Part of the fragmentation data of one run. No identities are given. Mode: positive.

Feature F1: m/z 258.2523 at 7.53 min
83.0815 / 8.7
85.0967 / 14.1
89.0628 / 18.9
93.0665 / 13.3
95.0842 / 8.0
97.0643 / 7.6
97.1021 / 12.3
103.0754 / 50.7
104.0752 / 10.1
109.1055 / 17.3
121.0870 / 15.1
129.0519 / 13.5
135.1160 / 9.8
163.1511 / 16.7
167.1446 / 18.5
173.2232 / 2.8
175.1002 / 6.4
177.1553 / 11.0
177.1727 / 6.6
181.1588 / 6.2
183.1076 / 6.2
191.1654 / 11.4
211.2022 / 7.8
215.2076 / 8.7
219.2146 / 13.9
220.2159 / 7.8
237.2271 / 8.2
238.2298 / 11.0
258.2517 / 100.0

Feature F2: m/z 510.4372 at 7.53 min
125.0697 / 7.6
133.0862 / 27.8
177.1097 / 11.0
179.1160 / 7.5
195.1287 / 7.4
197.0705 / 7.9
203.1889 / 7.9
212.2499 / 7.6
221.1449 / 5.6
232.1771 / 7.5
239.1461 / 7.8
239.2281 / 6.5
240.2433 / 6.0
250.2322 / 11.5
255.2669 / 5.4
261.1895 / 5.6
263.2494 / 8.5
271.2744 / 5.9
275.2516 / 5.3
283.1790 / 32.8
285.1862 / 11.0
299.2974 / 5.6
339.2799 / 9.0
343.3428 / 11.0
366.9512 / 8.2
387.2875 / 5.6
393.1845 / 6.6
455.3052 / 5.4
455.4678 / 5.3
491.3896 / 5.6
493.4119 / 100.0
494.4107 / 31.3
495.3466 / 5.3
507.3238 / 7.5
508.3763 / 7.2
510.4445 / 73.8

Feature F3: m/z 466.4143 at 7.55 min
89.0597 / 9.0
133.0869 / 7.3
161.1261 / 9.9
177.1132 / 17.5
181.1201 / 6.1
239.1540 / 39.4
240.1544 / 5.6
241.1590 / 9.5
243.8790 / 5.8
255.2679 / 12.6
299.2961 / 16.7
326.2220 / 7.2
337.0208 / 4.6
361.3224 / 11.1
405.3627 / 9.2
449.3835 / 100.0
450.3159 / 6.5
450.3866 / 27.8
451.3783 / 6.3

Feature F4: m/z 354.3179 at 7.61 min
99.0602 / 18.7
101.0393 / 3.0
104.0461 / 8.7
113.1368 / 14.7
117.0762 / 19.4
127.0923 / 7.5
127.1446 / 4.2
135.0818 / 7.3
144.0882 / 9.7
145.1018 / 6.7
177.1206 / 3.6
233.1936 / 10.9
255.2040 / 9.3
286.2647 / 12.1
311.1850 / 8.1
313.2932 / 35.1
314.3145 / 10.7
330.2219 / 5.2
331.3046 / 93.5
332.2990 / 29.6
334.2793 / 10.9
337.3045 / 10.3
349.3198 / 24.8
350.3162 / 2.4
352.3233 / 2.6
354.3178 / 100.0

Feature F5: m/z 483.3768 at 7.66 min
97.1044 / 10.4
107.0809 / 9.3
121.0624 / 6.3
188.1432 / 8.8
189.1116 / 9.8
191.1713 / 7.9
215.1867 / 8.8
224.0585 / 7.5
227.1219 / 19.1
254.2030 / 7.2
269.2641 / 6.8
295.1569 / 6.3
314.2859 / 10.4
343.2565 / 6.1
382.3416 / 5.6
419.2765 / 4.6
425.3546 / 7.2
434.3908 / 4.4
439.3021 / 4.9
480.1908 / 4.0
480.3474 / 6.3
481.3525 / 27.4
483.3765 / 100.0

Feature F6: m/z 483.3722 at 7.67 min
96.0939 / 7.4
98.8554 / 1.6
125.0959 / 4.7
143.1075 / 1.7
145.1249 / 4.7
151.0108 / 6.6
163.1139 / 6.1
171.0967 / 4.3
181.0899 / 5.2
189.1136 / 5.4
190.1202 / 3.9
193.2023 / 4.3
197.0719 / 6.2
227.1300 / 6.0
228.1296 / 8.2
233.1722 / 5.4
235.1461 / 5.2
279.1381 / 3.5
296.1543 / 4.1
355.3116 / 5.0
408.0321 / 3.7
424.1866 / 2.7
444.3228 / 4.0
449.3300 / 4.6
467.3713 / 4.2
481.2320 / 4.1
481.3140 / 3.6
481.3614 / 19.3
481.7025 / 2.2
483.3730 / 100.0

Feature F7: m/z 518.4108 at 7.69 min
97.1073 / 24.2
160.9182 / 12.7
189.1139 / 59.8
209.1170 / 12.7
227.1288 / 52.6
227.1859 / 18.6
243.1337 / 13.4
245.1351 / 100.0
246.1474 / 14.1
249.1163 / 11.8
258.2300 / 14.1
313.2714 / 56.2
314.2737 / 36.3
315.2789 / 15.0
319.2308 / 18.3
373.2632 / 9.1
375.3157 / 11.8
388.0985 / 24.2
453.3623 / 15.0
481.3522 / 15.7
483.3619 / 88.9
484.3682 / 18.6
485.3481 / 8.8
485.3813 / 11.8
499.3552 / 15.0
504.4026 / 14.1
516.3857 / 16.7

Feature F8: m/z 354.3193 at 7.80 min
83.0812 / 1.5
93.0331 / 5.9
95.0213 / 16.8
101.0417 / 5.9
111.1204 / 5.6
117.0767 / 4.8
118.0779 / 4.0
129.0744 / 5.6
131.0845 / 8.4
131.0981 / 5.1
133.0863 / 4.1
135.0835 / 9.5
153.1630 / 4.6
199.1877 / 4.3
205.1305 / 1.7
223.2460 / 7.1
231.2099 / 3.7
265.2389 / 3.6
270.1803 / 3.8
285.2581 / 5.5
286.2618 / 4.0
308.1170 / 5.5
313.2923 / 26.7
314.2979 / 3.6
327.1236 / 2.9
327.2031 / 3.9
329.1779 / 1.2
331.3043 / 100.0
331.9442 / 2.8
332.3075 / 33.4
333.3077 / 2.0
349.3268 / 10.0
354.3190 / 67.8

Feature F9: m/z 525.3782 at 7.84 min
103.0797 / 6.8
109.1026 / 4.6
123.0867 / 8.5
133.0842 / 10.3
159.1270 / 5.0
175.1524 / 6.0
217.1599 / 4.1
233.0204 / 3.7
239.0910 / 3.6
245.1360 / 3.9
295.2605 / 3.5
308.7437 / 3.3
341.1997 / 5.3
375.1946 / 3.3
420.3688 / 3.7
459.2250 / 2.7
467.3501 / 2.5
487.4103 / 2.8
506.3430 / 2.3
506.3909 / 3.6
507.4228 / 26.5
507.7906 / 4.3
508.4340 / 15.4
509.3746 / 5.1
509.4411 / 4.1
522.5789 / 2.9
523.3638 / 3.6
523.5848 / 2.3
525.3754 / 100.0

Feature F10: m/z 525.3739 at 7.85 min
89.0641 / 5.4
110.1099 / 3.8
113.0697 / 3.8
125.0290 / 6.5
128.1524 / 4.4
133.0819 / 2.9
179.1207 / 2.0
191.1433 / 5.2
193.0787 / 5.8
239.1485 / 5.3
240.1264 / 3.7
241.0663 / 2.9
249.1815 / 1.8
267.2827 / 3.8
271.1597 / 2.1
283.1769 / 9.4
313.3238 / 3.7
354.2943 / 2.6
364.2833 / 3.8
369.1963 / 2.7
373.1729 / 3.1
381.3047 / 2.3
382.2917 / 4.0
391.3043 / 2.1
420.3849 / 3.6
449.3347 / 3.7
467.3564 / 2.6
507.4248 / 20.9
508.4172 / 4.7
509.4435 / 3.7
521.7495 / 2.1
522.3594 / 4.6
522.4462 / 3.9
523.3204 / 3.2
523.4044 / 3.5
525.3773 / 100.0

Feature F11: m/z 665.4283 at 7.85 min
154.0083 / 6.9
167.1009 / 7.9
171.0143 / 20.0
185.1185 / 10.4
203.1790 / 9.8
205.1440 / 9.7
213.1296 / 8.1
233.1171 / 10.5
241.1487 / 7.6
283.2741 / 7.8
285.1580 / 8.1
299.1558 / 9.0
303.2050 / 13.6
309.2789 / 6.6
351.2369 / 12.6
365.1296 / 8.3
367.2737 / 8.6
387.1932 / 8.6
395.2936 / 14.0
407.1771 / 10.4
409.1942 / 8.6
411.3374 / 8.5
425.2848 / 7.8
443.3658 / 8.6
469.3575 / 8.3
477.3124 / 9.3
481.2322 / 7.3
587.4672 / 8.6
643.6210 / 10.4
644.6009 / 16.2
648.4560 / 6.7
662.4099 / 7.8
663.3688 / 15.0
663.4046 / 28.7
663.4584 / 15.5
665.4288 / 100.0

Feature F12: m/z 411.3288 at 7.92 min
111.0784 / 12.2
123.1185 / 7.5
124.0781 / 1.5
135.1153 / 2.4
193.1594 / 100.0
194.1610 / 21.7
195.1718 / 2.5
196.0834 / 1.7
227.2005 / 2.4
257.0444 / 1.8
259.2354 / 3.4
278.8206 / 2.4
310.2751 / 2.0
319.2918 / 1.9
325.1996 / 2.2
353.2892 / 1.5
355.1871 / 2.1
369.2463 / 3.0
409.2894 / 1.4
411.3347 / 21.9

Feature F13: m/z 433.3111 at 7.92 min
99.0812 / 12.9
215.1400 / 78.4
216.1455 / 23.8
247.0899 / 16.1
264.1075 / 10.2
281.2777 / 6.8
396.3014 / 9.0
409.2943 / 10.0
410.2852 / 14.1
419.3644 / 6.8
431.3058 / 16.1
433.3081 / 100.0

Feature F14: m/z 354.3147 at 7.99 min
94.0703 / 4.5
95.0170 / 4.6
97.0176 / 3.2
99.0613 / 4.8
111.0585 / 2.9
111.1158 / 4.3
113.0295 / 2.8
128.1013 / 3.0
129.0724 / 4.5
131.0685 / 2.1
131.0900 / 3.0
132.0859 / 2.3
135.0828 / 2.2
141.1633 / 2.8
148.0883 / 3.8
149.1069 / 4.1
177.1266 / 3.0
193.1908 / 2.7
223.0940 / 2.9
233.0601 / 3.4
233.1873 / 2.9
237.2018 / 3.1
249.2225 / 2.0
270.1162 / 3.0
271.2456 / 4.2
295.2753 / 3.3
311.2880 / 2.4
313.1534 / 2.6
313.2931 / 13.7
314.2992 / 4.5
331.3002 / 100.0
332.3044 / 10.2
333.3042 / 7.4
349.3128 / 7.1
350.3182 / 2.2
354.3159 / 71.6

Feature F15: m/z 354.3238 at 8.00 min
77.0052 / 7.8
79.0203 / 1.3
93.0353 / 3.9
95.0168 / 11.7
99.1154 / 3.3
107.0533 / 5.4
111.1168 / 4.1
117.0750 / 11.3
121.0652 / 6.7
131.0875 / 8.9
137.0938 / 3.1
147.0814 / 6.3
149.0951 / 3.4
167.1769 / 4.5
167.8405 / 1.7
197.1704 / 5.1
227.1285 / 4.4
233.2246 / 4.1
244.1796 / 2.5
245.2256 / 3.8
247.1249 / 3.1
251.2719 / 2.9
256.2189 / 1.8
285.2616 / 3.9
295.1524 / 6.6
295.2765 / 5.0
313.2914 / 25.3
314.2956 / 10.9
317.2932 / 2.1
331.3037 / 100.0
332.3089 / 30.1
333.3043 / 11.4
337.3140 / 5.3
349.3188 / 17.4
350.3221 / 3.3

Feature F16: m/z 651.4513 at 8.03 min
95.0842 / 10.0
134.0937 / 6.5
137.1003 / 5.1
155.0715 / 6.5
175.0614 / 3.3
177.1007 / 5.2
182.0926 / 6.2
187.0981 / 4.0
195.1062 / 6.0
197.0749 / 4.3
198.0846 / 5.0
225.0706 / 5.1
227.1244 / 6.4
252.1414 / 5.6
297.1414 / 5.2
327.1829 / 5.4
341.3492 / 6.7
355.1410 / 4.7
364.1845 / 4.5
392.2271 / 3.4
395.1982 / 11.6
463.3372 / 3.3
465.3519 / 3.9
473.3246 / 4.7
477.3538 / 4.2
505.3499 / 5.9
555.4113 / 5.9
573.4695 / 5.4
633.2827 / 5.5
636.5444 / 4.0
637.4547 / 4.2
648.4688 / 3.9
649.3433 / 3.7
649.4294 / 5.7
649.4897 / 8.5
651.4428 / 100.0

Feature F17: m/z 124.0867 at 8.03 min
123.0946 / 11.5
124.0347 / 10.3
124.0873 / 100.0

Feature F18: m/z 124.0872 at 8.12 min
115.9648 / 1.6
124.0872 / 100.0

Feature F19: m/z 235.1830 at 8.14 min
86.0979 / 24.0
235.1808 / 100.0

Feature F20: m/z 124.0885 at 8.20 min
123.0918 / 8.2
124.0372 / 11.9
124.0863 / 100.0
124.1709 / 1.3

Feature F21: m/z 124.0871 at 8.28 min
97.0742 / 3.6
124.0872 / 100.0

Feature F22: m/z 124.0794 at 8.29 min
123.0960 / 4.2
124.0363 / 21.8
124.0881 / 100.0
124.1448 / 1.1

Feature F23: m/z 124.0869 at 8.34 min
95.0834 / 1.1
124.0876 / 100.0

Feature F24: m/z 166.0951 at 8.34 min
107.9624 / 3.3
120.0838 / 4.9
124.0860 / 13.5
151.0147 / 5.6
166.0978 / 100.0

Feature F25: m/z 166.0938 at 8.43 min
124.0857 / 16.6
125.0697 / 2.3
126.0749 / 2.6
140.0795 / 4.3
166.0976 / 100.0

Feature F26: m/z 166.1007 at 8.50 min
84.0460 / 6.3
108.0703 / 6.0
123.0900 / 1.8
124.0867 / 14.0
125.0905 / 8.2
149.0829 / 4.0
149.1335 / 4.5
166.1001 / 100.0

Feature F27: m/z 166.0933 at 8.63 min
120.0882 / 30.4
124.0867 / 100.0
125.0676 / 14.8
125.0841 / 19.6
126.0775 / 14.8
150.0676 / 25.6

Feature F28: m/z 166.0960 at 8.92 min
124.0887 / 100.0
125.0721 / 11.2

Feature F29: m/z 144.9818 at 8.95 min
85.0401 / 5.0
104.0490 / 44.7
121.9667 / 88.9
131.9610 / 56.1
144.9793 / 100.0

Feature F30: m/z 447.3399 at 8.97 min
141.1629 / 7.6
149.0238 / 19.8
167.0365 / 6.7
169.0377 / 3.3
178.9339 / 1.5
180.1816 / 5.2
278.9957 / 4.2
279.1109 / 1.4
280.0482 / 1.9
289.1719 / 1.9
301.1432 / 2.0
304.9747 / 4.5
307.2016 / 6.1
321.1478 / 4.3
447.3426 / 100.0

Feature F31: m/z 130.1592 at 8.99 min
130.0524 / 14.5
130.0965 / 13.8
130.1585 / 100.0

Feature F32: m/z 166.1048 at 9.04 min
124.0856 / 100.0
125.0728 / 27.5
125.0864 / 15.9
148.0894 / 16.7

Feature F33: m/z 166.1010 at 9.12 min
124.0891 / 100.0
125.0873 / 30.7
149.0707 / 12.2
149.0858 / 7.8

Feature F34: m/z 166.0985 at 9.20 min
84.0442 / 3.5
120.0788 / 3.3
124.0848 / 19.5
125.0669 / 4.1
166.0983 / 100.0

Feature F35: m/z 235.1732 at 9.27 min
86.0978 / 100.0
147.0135 / 22.0

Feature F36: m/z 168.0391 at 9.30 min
109.0668 / 22.5
125.0866 / 18.2
151.0139 / 30.2
152.0140 / 21.5
168.0364 / 100.0

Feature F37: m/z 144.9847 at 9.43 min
86.8760 / 6.1
103.9521 / 9.8
104.0430 / 32.4
121.9678 / 40.8
131.9615 / 5.8
144.9845 / 100.0

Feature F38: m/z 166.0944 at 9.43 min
107.0895 / 13.7
124.0903 / 100.0
125.0855 / 40.0
143.0917 / 21.6

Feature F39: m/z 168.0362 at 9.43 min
127.0459 / 24.9
150.0958 / 23.2
151.0077 / 59.6
151.0706 / 21.0
152.0045 / 47.5
166.0605 / 29.8
168.0396 / 100.0

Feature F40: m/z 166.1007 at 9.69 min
124.0859 / 18.6
126.0616 / 4.2
148.0851 / 4.2
151.0086 / 3.5
166.0988 / 100.0

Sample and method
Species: Homo sapiens
Instrument: maXis
Preparation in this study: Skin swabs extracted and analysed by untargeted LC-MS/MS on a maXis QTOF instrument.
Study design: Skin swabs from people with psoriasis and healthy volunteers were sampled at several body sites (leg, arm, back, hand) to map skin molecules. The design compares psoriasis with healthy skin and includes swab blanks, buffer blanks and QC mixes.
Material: skin swab
Clinical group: healthy
Title: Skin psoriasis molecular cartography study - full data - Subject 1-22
